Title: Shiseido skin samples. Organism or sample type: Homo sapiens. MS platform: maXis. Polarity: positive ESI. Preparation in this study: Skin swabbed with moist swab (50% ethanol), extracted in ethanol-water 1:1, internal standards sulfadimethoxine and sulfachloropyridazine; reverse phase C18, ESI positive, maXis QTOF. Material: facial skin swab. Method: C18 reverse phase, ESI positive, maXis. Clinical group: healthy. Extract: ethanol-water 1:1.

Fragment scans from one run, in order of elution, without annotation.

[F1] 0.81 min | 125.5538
Intense (above 25% of base peak)	84.964 / 88.953 / 89.952 / 90.948 / 97.011 / 99.004 / 105.040 / 106.996 / 107.956 / 107.978 / 114.050 / 115.004 / 117.038 / 119.003
Moderate (5-25%)	115.906

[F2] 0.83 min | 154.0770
Intense (above 25% of base peak)	105.041 / 154.078
Moderate (5-25%)	114.042 / 122.037 / 125.054 / 133.979 / 134.058 / 151.029
Faint (below 5%)	96.997 / 114.002 / 114.998 / 115.967 / 123.050 / 132.039 / 133.014 / 144.029 / 149.064 / 152.031

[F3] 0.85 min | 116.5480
Intense (above 25% of base peak)	87.031 / 105.039 / 114.046
Moderate (5-25%)	74.975 / 96.033 / 99.080 / 114.025 / 115.009

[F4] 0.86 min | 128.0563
Intense (above 25% of base peak)	105.039 / 114.044
Moderate (5-25%)	87.030 / 96.032 / 97.039 / 105.075 / 105.108 / 105.127 / 115.008 / 117.045 / 126.053
Faint (below 5%)	80.992 / 99.005 / 110.009

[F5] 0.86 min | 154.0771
Intense (above 25% of base peak)	154.076
Moderate (5-25%)	105.039 / 114.045 / 134.060 / 144.027
Faint (below 5%)	87.029 / 96.035 / 115.007 / 115.044 / 116.049 / 125.053 / 131.974 / 135.967 / 136.113 / 142.051 / 145.015 / 145.077 / 151.026

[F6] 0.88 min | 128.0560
Intense (above 25% of base peak)	105.038 / 114.045 / 115.009 / 118.007
Moderate (5-25%)	90.949 / 99.003 / 103.999 / 105.009 / 117.014 / 117.046 / 118.026 / 123.047 / 126.056
Faint (below 5%)	116.847 / 117.104

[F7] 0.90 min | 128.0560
Intense (above 25% of base peak)	87.029 / 96.036 / 99.002 / 105.040 / 107.037 / 114.044 / 115.008
Moderate (5-25%)	92.953 / 96.997 / 109.926 / 110.009 / 116.011 / 125.900

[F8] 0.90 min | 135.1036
Intense (above 25% of base peak)	77.064 / 113.964 / 117.092

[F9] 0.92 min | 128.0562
Intense (above 25% of base peak)	87.030 / 105.039 / 114.044
Moderate (5-25%)	83.049 / 96.032 / 99.003 / 108.041 / 108.990 / 117.049 / 123.049
Faint (below 5%)	124.995

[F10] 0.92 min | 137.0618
Intense (above 25% of base peak)	102.969 / 105.038 / 113.967 / 114.044 / 115.010 / 119.002 / 119.025 / 120.978 / 125.032 / 126.046
Moderate (5-25%)	84.958 / 87.029 / 133.019 / 134.946

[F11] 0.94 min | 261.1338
Intense (above 25% of base peak)	261.130
Moderate (5-25%)	210.994 / 219.053 / 237.064
Faint (below 5%)	102.056 / 133.030 / 173.046 / 174.005 / 189.059 / 191.062 / 191.092 / 193.949 / 199.136 / 209.068 / 223.044 / 238.074 / 243.140 / 244.138

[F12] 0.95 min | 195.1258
Intense (above 25% of base peak)	176.979 / 195.124
Moderate (5-25%)	81.044 / 107.072 / 133.090 / 135.043 / 154.079 / 158.978 / 159.939 / 166.004 / 177.011 / 177.975 / 179.086 / 182.171 / 191.063
Faint (below 5%)	178.070
